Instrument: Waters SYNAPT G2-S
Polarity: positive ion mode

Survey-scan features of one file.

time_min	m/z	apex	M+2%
12.39	492.272	8.7e2	-
12.42	520.323	9.8e2	-
12.50	274.175	4.4e2	-
12.51	463.238	5.3e2	-
12.59	477.255	6.4e2	-
12.63	492.276	4.4e2	-
12.67	331.209	4.5e2	-
12.67	449.246	4.4e2	-
12.73	244.639	4.7e2	-
12.73	111.090	4.5e2	-
12.74	325.206	7.0e2	-
12.76	564.348	9.6e2	-
12.77	493.269	4.7e2	-
12.77	489.255	5.0e2	-
12.84	291.132	2.2e3	-
12.85	463.239	7.6e2	-
12.85	274.174	5.8e2	-
12.86	331.208	5.7e2	-
12.86	388.170	5.6e2	-
12.87	432.197	6.2e2	-
12.87	292.136	5.0e2	-
12.89	244.638	5.7e2	-
12.92	513.300	4.6e2	-
13.02	608.378	5.7e2	-
13.02	634.309	4.8e2	-
13.04	608.373	8.7e2	11
13.05	447.266	5.5e2	-
13.06	576.320	4.4e2	-
13.09	432.194	4.5e2	-
13.10	274.174	8.0e2	-
13.10	493.272	5.3e2	-
13.11	634.305	5.1e2	-
13.14	492.275	9.5e2	-
13.16	432.198	5.0e2	-
13.18	325.206	5.3e2	-
13.18	503.270	4.9e2	-
13.19	244.639	6.3e2	-
13.21	634.307	6.0e2	-
13.24	463.235	5.1e2	-
13.25	489.253	4.7e2	-
